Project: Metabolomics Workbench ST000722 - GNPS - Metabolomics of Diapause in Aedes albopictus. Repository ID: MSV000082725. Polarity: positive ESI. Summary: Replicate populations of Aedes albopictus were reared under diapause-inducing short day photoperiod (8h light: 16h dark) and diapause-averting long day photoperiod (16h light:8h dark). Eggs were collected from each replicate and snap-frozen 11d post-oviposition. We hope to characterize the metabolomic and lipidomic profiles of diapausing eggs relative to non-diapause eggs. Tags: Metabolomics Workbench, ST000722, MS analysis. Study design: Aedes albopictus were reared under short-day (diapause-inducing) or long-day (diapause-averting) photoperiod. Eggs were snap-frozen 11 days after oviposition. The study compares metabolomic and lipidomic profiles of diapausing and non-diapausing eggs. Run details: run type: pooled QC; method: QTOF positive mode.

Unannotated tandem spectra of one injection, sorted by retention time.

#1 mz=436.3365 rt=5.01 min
| Ion m/z | RelativeIntensity |
| ----- | ----- |
| 57.0355 | 4 |
| 57.0730 | 3 |
| 71.0895 | 3 |
| 75.0450 | 11 |
| 76.0464 | 3 |
| 85.1021 | 3 |
| 97.1025 | 4 |
| 98.1057 | 5 |
| 127.1443 | 3 |
| 127.1552 | 3 |
| 149.0230 | 17 |
| 275.1697 | 3 |
| 309.3363 | 3 |
| 327.3526 | 4 |
| 377.1338 | 5 |
| 391.2928 | 10 |
| 400.3849 | 17 |
| 401.3898 | 100 |
| 418.3915 | 5 |
| 419.3027 | 15 |
| 419.3276 | 16 |
| 419.4027 | 50 |

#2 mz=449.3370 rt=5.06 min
| Ion m/z | RelativeIntensity |
| ----- | ----- |
| 59.0624 | 52 |
| 431.4378 | 5 |
| 449.3383 | 100 |

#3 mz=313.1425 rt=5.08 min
| Ion m/z | RelativeIntensity |
| ----- | ----- |
| 91.0548 | 64 |
| 121.0184 | 2 |
| 121.0258 | 4 |
| 149.0220 | 100 |
| 183.0647 | 3 |
| 205.0847 | 24 |
| 313.1439 | 71 |

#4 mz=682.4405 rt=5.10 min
| Ion m/z | RelativeIntensity |
| ----- | ----- |
| 164.0084 | 2 |
| 272.2111 | 1 |
| 433.1540 | 1 |
| 509.1857 | 1 |
| 510.1776 | 1 |
| 519.4447 | 4 |
| 541.4268 | 8 |
| 566.2534 | 2 |
| 621.2930 | 1 |
| 621.3254 | 1 |
| 622.3148 | 17 |
| 639.4011 | 6 |
| 640.3057 | 1 |
| 641.2772 | 2 |
| 665.4611 | 1 |
| 665.4922 | 1 |
| 680.1947 | 1 |
| 682.4332 | 100 |

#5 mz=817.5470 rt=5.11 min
| Ion m/z | RelativeIntensity |
| ----- | ----- |
| 163.1115 | 5 |
| 219.1734 | 9 |
| 364.1909 | 1 |
| 470.2276 | 4 |
| 526.2884 | 4 |
| 576.2698 | 12 |
| 582.3536 | 1 |
| 632.3335 | 20 |
| 645.4830 | 2 |
| 688.3954 | 50 |
| 744.4583 | 15 |
| 800.5182 | 8 |
| 817.5462 | 100 |

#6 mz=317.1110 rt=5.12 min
| Ion m/z | RelativeIntensity |
| ----- | ----- |
| 59.0671 | 12 |
| 98.9728 | 16 |
| 256.9701 | 100 |
| 282.2401 | 27 |
| 300.2281 | 9 |

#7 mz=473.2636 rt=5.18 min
| Ion m/z | RelativeIntensity |
| ----- | ----- |
| 59.0621 | 19 |
| 88.1161 | 1 |
| 413.2635 | 25 |
| 415.2755 | 2 |
| 417.1564 | 17 |
| 417.1772 | 3 |
| 473.2625 | 100 |

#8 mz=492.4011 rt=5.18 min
| Ion m/z | RelativeIntensity |
| ----- | ----- |
| 59.0633 | 9 |
| 60.0834 | 2 |
| 74.1000 | 2 |
| 88.1154 | 2 |
| 101.1052 | 5 |
| 102.1286 | 72 |
| 149.0246 | 7 |
| 176.0730 | 3 |
| 357.2916 | 2 |
| 363.1709 | 14 |
| 391.2617 | 2 |
| 391.2829 | 5 |
| 399.0542 | 2 |
| 419.2455 | 5 |
| 474.3564 | 3 |
| 475.2995 | 10 |
| 475.3206 | 2 |
| 492.4005 | 100 |

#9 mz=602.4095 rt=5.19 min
| Ion m/z | RelativeIntensity |
| ----- | ----- |
| 59.0643 | 7 |
| 137.0601 | 100 |
| 217.0125 | 23 |
| 217.0297 | 34 |
| 324.3351 | 17 |
| 341.0258 | 17 |
| 551.4962 | 14 |
| 567.4333 | 55 |
| 567.4686 | 7 |
| 585.3905 | 7 |
| 585.4116 | 11 |
| 585.5052 | 71 |

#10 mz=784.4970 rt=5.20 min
| Ion m/z | RelativeIntensity |
| ----- | ----- |
| 184.0723 | 7 |
| 207.9962 | 2 |
| 359.2582 | 2 |
| 575.4910 | 2 |
| 599.5025 | 50 |
| 643.4713 | 21 |
| 784.5067 | 100 |

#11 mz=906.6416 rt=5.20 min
| Ion m/z | RelativeIntensity |
| ----- | ----- |
| 387.2794 | 41 |
| 560.3990 | 90 |
| 733.5202 | 6 |
| 906.6380 | 100 |

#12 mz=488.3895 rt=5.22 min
| Ion m/z | RelativeIntensity |
| ----- | ----- |
| 57.0729 | 7 |
| 97.1009 | 5 |
| 127.1104 | 6 |
| 208.2022 | 12 |
| 271.1824 | 6 |
| 299.1939 | 4 |
| 299.2211 | 29 |
| 313.2731 | 14 |
| 327.2508 | 100 |
| 355.2840 | 9 |
| 375.3576 | 6 |
| 383.3129 | 10 |
| 417.1478 | 4 |
| 418.1682 | 14 |
| 435.3767 | 4 |
| 447.3124 | 5 |
| 453.3596 | 11 |
| 453.4263 | 16 |
| 453.4543 | 4 |
| 471.4273 | 19 |
| 471.4534 | 19 |
| 488.3935 | 51 |

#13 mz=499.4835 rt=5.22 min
| Ion m/z | RelativeIntensity |
| ----- | ----- |
| 59.0626 | 62 |
| 109.1008 | 6 |
| 122.1031 | 5 |
| 258.2155 | 21 |
| 284.2282 | 14 |
| 307.2581 | 7 |
| 312.2528 | 15 |
| 372.9633 | 19 |
| 373.9704 | 19 |
| 379.2831 | 100 |
| 379.3087 | 29 |
| 380.3000 | 8 |
| 439.2698 | 9 |
| 439.3162 | 82 |
| 450.3977 | 20 |
| 464.3599 | 9 |
| 464.3799 | 54 |
| 464.4527 | 12 |
| 482.3979 | 9 |
| 482.4265 | 18 |
| 482.4685 | 9 |
| 499.4799 | 90 |

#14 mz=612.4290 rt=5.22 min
| Ion m/z | RelativeIntensity |
| ----- | ----- |
| 121.0649 | 13 |
| 190.9979 | 4 |
| 201.0219 | 4 |
| 207.0307 | 15 |
| 223.0622 | 15 |
| 248.9889 | 2 |
| 266.9962 | 3 |
| 281.0504 | 100 |
| 297.0795 | 54 |
| 299.0665 | 12 |
| 355.0670 | 64 |
| 371.1124 | 7 |
| 373.0895 | 6 |
| 487.0446 | 4 |
| 505.0938 | 5 |
| 515.4206 | 3 |
| 515.4451 | 3 |
| 532.4596 | 3 |
| 532.4756 | 8 |
| 595.1339 | 28 |
| 595.4024 | 6 |
| 612.4294 | 80 |

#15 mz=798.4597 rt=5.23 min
| Ion m/z | RelativeIntensity |
| ----- | ----- |
| 113.1321 | 3 |
| 149.0226 | 14 |
| 167.0326 | 5 |
| 184.0794 | 2 |
| 223.9715 | 5 |
| 261.1472 | 2 |
| 279.1621 | 7 |
| 362.1643 | 2 |
| 391.2821 | 72 |
| 408.3073 | 2 |
| 429.1745 | 4 |
| 457.2053 | 20 |
| 544.2298 | 6 |
| 575.4993 | 3 |
| 599.5139 | 2 |
| 623.5005 | 4 |
| 711.4257 | 53 |
| 763.4947 | 2 |
| 763.5649 | 2 |
| 780.5620 | 2 |
| 798.4584 | 100 |

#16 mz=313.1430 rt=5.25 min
| Ion m/z | RelativeIntensity |
| ----- | ----- |
| 65.0463 | 3 |
| 91.0554 | 82 |
| 91.9669 | 2 |
| 93.0331 | 3 |
| 149.0221 | 100 |
| 205.0871 | 32 |
| 239.0636 | 2 |
| 239.0920 | 8 |
| 295.2249 | 5 |
| 313.1413 | 40 |

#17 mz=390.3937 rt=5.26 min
| Ion m/z | RelativeIntensity |
| ----- | ----- |
| 57.0362 | 6 |
| 71.0870 | 2 |
| 75.0455 | 7 |
| 93.0558 | 11 |
| 355.3543 | 4 |
| 373.3672 | 100 |
| 390.3939 | 27 |

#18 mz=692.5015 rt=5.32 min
| Ion m/z | RelativeIntensity |
| ----- | ----- |
| 71.0593 | 1 |
| 184.0741 | 1 |
| 185.0780 | 1 |
| 301.1429 | 9 |
| 302.1440 | 6 |
| 306.2783 | 1 |
| 308.2989 | 2 |
| 328.9442 | 1 |
| 349.2258 | 1 |
| 356.9794 | 1 |
| 413.2639 | 17 |
| 413.2984 | 1 |
| 414.2713 | 26 |
| 475.4799 | 2 |
| 493.4780 | 4 |
| 577.5122 | 1 |
| 595.2595 | 2 |
| 634.4965 | 7 |
| 657.5413 | 1 |
| 674.6422 | 1 |
| 675.3848 | 2 |
| 692.5051 | 100 |

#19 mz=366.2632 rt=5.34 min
| Ion m/z | RelativeIntensity |
| ----- | ----- |
| 88.0770 | 3 |
| 88.1134 | 100 |
| 284.2925 | 4 |
| 366.2647 | 24 |

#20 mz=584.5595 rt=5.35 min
| Ion m/z | RelativeIntensity |
| ----- | ----- |
| 83.0865 | 2 |
| 88.1137 | 2 |
| 100.1151 | 25 |
| 122.0989 | 1 |
| 195.1122 | 1 |
| 225.0135 | 12 |
| 275.2399 | 4 |
| 289.1841 | 6 |
| 369.3517 | 5 |
| 455.3023 | 2 |
| 465.3779 | 12 |
| 507.3232 | 18 |
| 524.4158 | 4 |
| 525.3417 | 9 |
| 549.3940 | 6 |
| 567.4141 | 9 |
| 567.5291 | 8 |
| 567.5527 | 19 |
| 584.5564 | 100 |

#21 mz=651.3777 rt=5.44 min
| Ion m/z | RelativeIntensity |
| ----- | ----- |
| 88.1132 | 1 |
| 159.0800 | 11 |
| 159.0952 | 2 |
| 163.1093 | 7 |
| 175.0188 | 3 |
| 215.1428 | 15 |
| 219.1694 | 5 |
| 219.1826 | 2 |
| 220.1741 | 6 |
| 231.0714 | 2 |
| 253.1194 | 10 |
| 307.1731 | 2 |
| 309.2011 | 7 |
| 483.1964 | 5 |
| 539.2533 | 26 |
| 595.3198 | 30 |
| 616.4681 | 4 |
| 616.4996 | 7 |
| 651.3766 | 100 |

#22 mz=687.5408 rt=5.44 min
| Ion m/z | RelativeIntensity |
| ----- | ----- |
| 149.0230 | 5 |
| 184.0715 | 35 |
| 205.0827 | 2 |
| 279.1562 | 6 |
| 280.1613 | 5 |
| 340.2980 | 2 |
| 391.2844 | 11 |
| 392.2857 | 14 |
| 528.4676 | 2 |
| 545.4604 | 6 |
| 546.4555 | 90 |
| 669.5332 | 6 |
| 670.4557 | 2 |
| 687.5399 | 100 |

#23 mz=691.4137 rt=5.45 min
| Ion m/z | RelativeIntensity |
| ----- | ----- |
| 184.0729 | 7 |
| 185.0755 | 3 |
| 301.1399 | 28 |
| 413.2656 | 100 |
| 691.4069 | 74 |

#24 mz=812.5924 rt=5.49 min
| Ion m/z | RelativeIntensity |
| ----- | ----- |
| 184.0729 | 13 |
| 340.2896 | 2 |
| 625.5181 | 6 |
| 626.5160 | 7 |
| 627.5233 | 47 |
| 754.5372 | 100 |

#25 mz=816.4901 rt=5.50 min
| Ion m/z | RelativeIntensity |
| ----- | ----- |
| 184.0760 | 11 |
| 219.1732 | 80 |
| 220.1758 | 41 |
| 233.1880 | 45 |
| 234.1889 | 13 |
| 234.2034 | 6 |
| 340.2939 | 5 |
| 362.1669 | 8 |
| 363.1774 | 6 |
| 581.3342 | 6 |
| 599.5106 | 6 |
| 625.5085 | 18 |
| 625.5579 | 7 |
| 626.5257 | 24 |
| 627.5286 | 100 |
| 633.4152 | 6 |
| 687.4091 | 5 |
| 743.4347 | 5 |
| 757.3878 | 5 |
| 757.4229 | 23 |
| 758.5753 | 46 |
| 799.5511 | 55 |

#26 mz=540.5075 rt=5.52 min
| Ion m/z | RelativeIntensity |
| ----- | ----- |
| 59.0623 | 28 |
| 60.0691 | 3 |
| 88.1117 | 2 |
| 165.0887 | 2 |
| 191.1067 | 2 |
| 209.1174 | 2 |
| 252.1236 | 2 |
| 253.0976 | 2 |
| 253.1099 | 3 |
| 372.9682 | 2 |
| 453.4132 | 2 |
| 463.3691 | 5 |
| 464.4519 | 4 |
| 473.4173 | 2 |
| 479.3983 | 2 |
| 522.4263 | 2 |
| 523.3826 | 6 |
| 523.4090 | 11 |
| 523.4293 | 5 |
| 523.4672 | 5 |
| 523.5261 | 2 |
| 540.5059 | 100 |

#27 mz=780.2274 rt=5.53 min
| Ion m/z | RelativeIntensity |
| ----- | ----- |
| 184.0729 | 23 |
| 185.0767 | 5 |
| 283.0505 | 5 |
| 343.0146 | 4 |
| 355.0692 | 4 |
| 356.0720 | 5 |
| 357.0713 | 9 |
| 358.0698 | 3 |
| 359.0703 | 5 |
| 371.1085 | 5 |
| 372.0999 | 6 |
| 373.0970 | 12 |
| 374.1008 | 5 |
| 375.0988 | 3 |
| 431.0857 | 5 |
| 446.1183 | 3 |
| 447.1209 | 5 |
| 448.1181 | 3 |
| 449.1220 | 4 |
| 507.1029 | 4 |
| 745.1944 | 13 |
| 780.2256 | 100 |

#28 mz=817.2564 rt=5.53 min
| Ion m/z | RelativeIntensity |
| ----- | ----- |
| 59.0616 | 9 |
| 179.1091 | 5 |
| 219.1733 | 13 |
| 220.1775 | 3 |
| 233.1866 | 1 |
| 234.1913 | 2 |
| 235.1721 | 1 |
| 470.2372 | 4 |
| 526.2933 | 1 |
| 536.3500 | 1 |
| 564.3417 | 2 |
| 601.4926 | 1 |
| 601.5145 | 5 |
| 632.3171 | 1 |
| 632.3356 | 2 |
| 688.4018 | 3 |
| 704.5463 | 2 |
| 758.5959 | 3 |
| 759.5597 | 2 |
| 800.5232 | 10 |
| 800.5620 | 2 |
| 817.2557 | 100 |

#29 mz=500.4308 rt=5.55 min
| Ion m/z | RelativeIntensity |
| ----- | ----- |
| 165.0885 | 4 |
| 166.0936 | 4 |
| 216.1589 | 2 |
| 229.1796 | 16 |
| 257.2096 | 39 |
| 283.2256 | 31 |
| 311.2571 | 23 |
| 325.3102 | 3 |
| 339.2921 | 3 |
| 387.3965 | 8 |
| 405.4053 | 2 |
| 465.3887 | 100 |
| 465.4570 | 3 |
| 483.3871 | 3 |
| 483.4141 | 9 |
| 483.4471 | 4 |
| 500.4282 | 61 |

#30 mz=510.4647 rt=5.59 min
| Ion m/z | RelativeIntensity |
| ----- | ----- |
| 59.0626 | 13 |
| 88.1178 | 1 |
| 182.1166 | 1 |
| 184.0707 | 4 |
| 208.1970 | 1 |
| 208.2101 | 7 |
| 223.0934 | 1 |
| 226.2098 | 1 |
| 236.2423 | 1 |
| 452.4221 | 9 |
| 469.3353 | 7 |
| 469.3563 | 1 |
| 474.4376 | 1 |
| 474.4695 | 1 |
| 475.4464 | 1 |
| 475.4594 | 2 |
| 478.4176 | 2 |
| 492.4674 | 11 |
| 492.4861 | 11 |
| 493.3963 | 7 |
| 493.4557 | 8 |
| 510.4585 | 100 |

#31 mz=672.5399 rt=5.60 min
| Ion m/z | RelativeIntensity |
| ----- | ----- |
| 196.2023 | 3 |
| 208.2044 | 34 |
| 219.1747 | 2 |
| 226.2150 | 4 |
| 394.2955 | 2 |
| 474.4521 | 3 |
| 474.4708 | 6 |
| 492.4731 | 46 |
| 510.4836 | 5 |
| 521.4647 | 3 |
| 637.4723 | 3 |
| 654.5293 | 100 |
| 655.4374 | 3 |
| 672.5392 | 52 |

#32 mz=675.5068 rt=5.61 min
| Ion m/z | RelativeIntensity |
| ----- | ----- |
| 184.0717 | 11 |
| 206.1888 | 20 |
| 516.4762 | 100 |
| 534.4832 | 23 |
| 657.4952 | 34 |
| 675.5135 | 71 |

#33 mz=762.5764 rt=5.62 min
| Ion m/z | RelativeIntensity |
| ----- | ----- |
| 184.0726 | 5 |
| 337.2724 | 9 |
| 577.5071 | 7 |
| 621.4854 | 100 |
| 704.5190 | 18 |

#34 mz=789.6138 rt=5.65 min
| Ion m/z | RelativeIntensity |
| ----- | ----- |
| 184.0728 | 14 |
| 185.0759 | 2 |
| 730.5380 | 10 |
| 731.5404 | 100 |

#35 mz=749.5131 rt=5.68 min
| Ion m/z | RelativeIntensity |
| ----- | ----- |
| 184.0728 | 4 |
| 417.2360 | 1 |
| 417.2541 | 1 |
| 476.2473 | 2 |
| 476.3146 | 26 |
| 495.2788 | 1 |
| 521.4641 | 2 |
| 547.4712 | 8 |
| 550.4796 | 1 |
| 563.4947 | 1 |
| 564.5112 | 2 |
| 622.3985 | 7 |
| 622.9051 | 1 |
| 638.2474 | 2 |
| 662.4711 | 1 |
| 709.3980 | 2 |
| 709.4249 | 2 |
| 720.0016 | 1 |
| 730.5338 | 2 |
| 730.5584 | 2 |
| 747.1245 | 2 |
| 749.5087 | 100 |

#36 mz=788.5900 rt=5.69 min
| Ion m/z | RelativeIntensity |
| ----- | ----- |
| 184.0741 | 14 |
| 603.5242 | 2 |
| 730.5372 | 100 |
| 788.5914 | 20 |

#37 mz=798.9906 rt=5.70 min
| Ion m/z | RelativeIntensity |
| ----- | ----- |
| 86.0986 | 6 |
| 124.9971 | 3 |
| 177.1601 | 4 |
| 184.0746 | 63 |
| 184.0857 | 29 |
| 219.1687 | 29 |
| 327.3002 | 10 |
| 363.1898 | 21 |
| 391.2813 | 44 |
| 493.3940 | 6 |
| 540.0093 | 13 |
| 549.4899 | 13 |
| 575.4958 | 40 |
| 575.5212 | 27 |
| 576.5307 | 27 |
| 613.5350 | 27 |
| 614.0878 | 21 |
| 614.5231 | 26 |
| 730.5369 | 38 |
| 781.5488 | 31 |
| 781.6277 | 16 |
| 798.9894 | 100 |

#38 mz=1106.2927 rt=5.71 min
| Ion m/z | RelativeIntensity |
| ----- | ----- |
| 184.0741 | 5 |
| 569.4528 | 2 |
| 693.4432 | 8 |
| 730.5350 | 80 |
| 731.5587 | 3 |
| 752.5189 | 100 |
| 753.5241 | 13 |
| 1106.2937 | 56 |

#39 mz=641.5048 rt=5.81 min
| Ion m/z | RelativeIntensity |
| ----- | ----- |
| 121.0647 | 11 |
| 122.0694 | 3 |
| 201.0211 | 4 |
| 206.1905 | 50 |
| 500.4835 | 100 |
| 544.4869 | 3 |
| 561.5045 | 18 |
| 624.4390 | 13 |

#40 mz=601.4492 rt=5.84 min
| Ion m/z | RelativeIntensity |
| ----- | ----- |
| 149.0747 | 5 |
| 323.3228 | 3 |
| 352.3540 | 3 |
| 394.3713 | 19 |
| 471.3972 | 100 |
| 583.4565 | 44 |

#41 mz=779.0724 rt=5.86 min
| Ion m/z | RelativeIntensity |
| ----- | ----- |
| 146.9804 | 17 |
| 184.0723 | 13 |
| 465.2354 | 4 |
| 573.4864 | 25 |
| 574.4883 | 15 |
| 595.4706 | 93 |
| 596.4705 | 54 |
| 598.5389 | 3 |
| 719.4630 | 100 |
| 720.4690 | 67 |
| 756.5492 | 8 |
| 757.5640 | 3 |

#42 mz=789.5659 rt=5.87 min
| Ion m/z | RelativeIntensity |
| ----- | ----- |
| 603.5341 | 14 |
| 604.5374 | 100 |
| 731.5413 | 6 |

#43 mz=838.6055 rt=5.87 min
| Ion m/z | RelativeIntensity |
| ----- | ----- |
| 184.0735 | 11 |
| 653.5526 | 3 |
| 780.5549 | 100 |
| 838.6021 | 33 |

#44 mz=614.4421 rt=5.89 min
| Ion m/z | RelativeIntensity |
| ----- | ----- |
| 121.0660 | 23 |
| 201.0215 | 12 |
| 309.0836 | 1 |
| 355.0742 | 1 |
| 425.3100 | 2 |
| 467.4056 | 1 |
| 501.2621 | 1 |
| 563.3657 | 1 |
| 597.4021 | 3 |
| 597.4306 | 2 |
| 597.4707 | 2 |
| 614.4452 | 100 |

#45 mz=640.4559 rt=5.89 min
| Ion m/z | RelativeIntensity |
| ----- | ----- |
| 121.0645 | 20 |
| 123.1186 | 1 |
| 201.0204 | 6 |
| 366.2376 | 2 |
| 510.1762 | 1 |
| 511.1937 | 2 |
| 543.4564 | 1 |
| 543.4801 | 3 |
| 560.4949 | 11 |
| 560.5144 | 8 |
| 622.2883 | 2 |
| 623.3129 | 18 |
| 623.4296 | 14 |
| 623.4706 | 3 |
| 623.4965 | 2 |
| 623.5114 | 1 |
| 640.4619 | 100 |

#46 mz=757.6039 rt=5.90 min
| Ion m/z | RelativeIntensity |
| ----- | ----- |
| 86.0978 | 4 |
| 125.0006 | 10 |
| 166.0634 | 2 |
| 184.0735 | 100 |
| 184.9623 | 4 |
| 185.0760 | 40 |
| 494.3255 | 3 |
| 495.3279 | 4 |
| 574.4894 | 2 |
| 755.1455 | 16 |

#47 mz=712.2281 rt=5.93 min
| Ion m/z | RelativeIntensity |
| ----- | ----- |
| 101.1057 | 2 |
| 415.3788 | 3 |
| 495.4126 | 4 |
| 499.2463 | 4 |
| 527.2363 | 3 |
| 571.4680 | 100 |
| 573.4829 | 4 |
| 573.5041 | 3 |
| 597.4996 | 5 |
| 611.3783 | 6 |
| 647.4095 | 5 |
| 695.4058 | 2 |
| 695.4466 | 12 |
| 695.4844 | 8 |
| 695.5212 | 2 |
| 695.5324 | 5 |

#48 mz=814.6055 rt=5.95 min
| Ion m/z | RelativeIntensity |
| ----- | ----- |
| 184.0729 | 11 |
| 629.5415 | 7 |
| 756.5535 | 100 |
| 814.6025 | 24 |

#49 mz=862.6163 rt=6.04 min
| Ion m/z | RelativeIntensity |
| ----- | ----- |
| 208.2048 | 14 |
| 262.0532 | 3 |
| 455.1891 | 4 |
| 502.5012 | 9 |
| 520.5084 | 56 |
| 538.5209 | 15 |
| 682.5468 | 2 |
| 682.5729 | 5 |
| 698.3536 | 3 |
| 700.5676 | 2 |
| 745.4645 | 2 |
| 759.4292 | 4 |
| 789.4070 | 2 |
| 802.4372 | 6 |
| 802.4761 | 15 |
| 802.5258 | 3 |
| 804.5484 | 9 |
| 804.5935 | 2 |
| 844.6125 | 57 |
| 845.4846 | 9 |
| 845.5428 | 23 |
| 862.6081 | 100 |

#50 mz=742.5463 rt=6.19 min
| Ion m/z | RelativeIntensity |
| ----- | ----- |
| 599.5027 | 10 |
| 600.5032 | 17 |
| 601.5084 | 100 |
| 733.5641 | 2 |

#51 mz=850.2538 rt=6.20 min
| Ion m/z | RelativeIntensity |
| ----- | ----- |
| 184.0733 | 1 |
| 221.0828 | 1 |
| 223.0636 | 2 |
| 266.9965 | 2 |
| 281.0506 | 7 |
| 297.0827 | 3 |
| 341.0182 | 8 |
| 355.0687 | 30 |
| 371.1013 | 22 |
| 389.1112 | 1 |
| 415.0381 | 2 |
| 429.0881 | 12 |
| 445.1190 | 13 |
| 503.1056 | 5 |
| 519.1418 | 3 |
| 577.1256 | 2 |
| 589.5493 | 2 |
| 590.5593 | 8 |
| 732.5507 | 5 |
| 733.5420 | 1 |
| 815.2156 | 15 |
| 850.2490 | 100 |

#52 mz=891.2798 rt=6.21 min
| Ion m/z | RelativeIntensity |
| ----- | ----- |
| 59.0608 | 12 |
| 59.0789 | 2 |
| 613.5422 | 8 |
| 613.5531 | 7 |
| 613.5682 | 3 |
| 614.5513 | 31 |
| 614.5696 | 16 |
| 732.5353 | 2 |
| 732.5667 | 7 |
| 733.5422 | 7 |
| 752.0393 | 16 |
| 831.4980 | 9 |
| 833.6014 | 13 |
| 874.5740 | 4 |
| 874.5881 | 6 |
| 874.5999 | 19 |
| 891.2833 | 100 |

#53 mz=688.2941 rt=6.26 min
| Ion m/z | RelativeIntensity |
| ----- | ----- |
| 234.2223 | 3 |
| 529.5187 | 17 |
| 545.7131 | 2 |
| 546.5259 | 3 |
| 547.4720 | 100 |
| 547.5294 | 22 |
| 670.5101 | 2 |
| 670.5370 | 3 |

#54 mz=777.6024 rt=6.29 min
| Ion m/z | RelativeIntensity |
| ----- | ----- |
| 184.0763 | 3 |
| 549.4885 | 100 |
| 550.4882 | 6 |
| 578.5197 | 2 |
| 592.5416 | 2 |
| 690.5063 | 76 |
| 719.5510 | 3 |
| 719.5945 | 8 |
| 732.5526 | 3 |
| 777.6135 | 58 |

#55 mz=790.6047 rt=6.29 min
| Ion m/z | RelativeIntensity |
| ----- | ----- |
| 184.0742 | 16 |
| 605.5482 | 25 |
| 649.5226 | 5 |
| 732.5552 | 100 |

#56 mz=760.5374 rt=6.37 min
| Ion m/z | RelativeIntensity |
| ----- | ----- |
| 86.0972 | 2 |
| 124.9997 | 6 |
| 184.0731 | 100 |
| 185.0759 | 53 |
| 186.0777 | 28 |
| 758.1538 | 10 |

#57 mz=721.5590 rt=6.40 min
| Ion m/z | RelativeIntensity |
| ----- | ----- |
| 184.0732 | 14 |
| 185.0762 | 4 |
| 186.0767 | 2 |
| 187.0784 | 1 |
| 575.5052 | 4 |
| 576.5079 | 2 |
| 577.5145 | 2 |
| 578.5120 | 11 |
| 579.5157 | 6 |
| 580.5205 | 20 |
| 703.5898 | 1 |
| 721.5502 | 100 |

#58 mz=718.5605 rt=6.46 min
| Ion m/z | RelativeIntensity |
| ----- | ----- |
| 184.0734 | 18 |
| 185.0765 | 4 |
| 575.5036 | 18 |
| 576.5071 | 27 |
| 577.5088 | 100 |

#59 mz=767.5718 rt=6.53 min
| Ion m/z | RelativeIntensity |
| ----- | ----- |
| 339.2906 | 8 |
| 340.2939 | 7 |
| 625.5208 | 12 |
| 626.5228 | 100 |

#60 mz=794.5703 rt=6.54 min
| Ion m/z | RelativeIntensity |
| ----- | ----- |
| 170.0562 | 1 |
| 184.0734 | 10 |
| 339.2884 | 3 |
| 577.5200 | 1 |
| 605.5583 | 9 |
| 607.5618 | 1 |
| 609.5659 | 1 |
| 614.5541 | 1 |
| 625.5159 | 33 |
| 651.5135 | 1 |
| 653.5377 | 13 |
| 699.2930 | 2 |
| 736.6050 | 3 |
| 780.5604 | 1 |
| 781.5838 | 1 |
| 784.5847 | 11 |
| 785.5858 | 7 |
| 786.5690 | 2 |
| 786.5942 | 5 |
| 786.6299 | 1 |
| 787.6019 | 1 |
| 794.5734 | 100 |
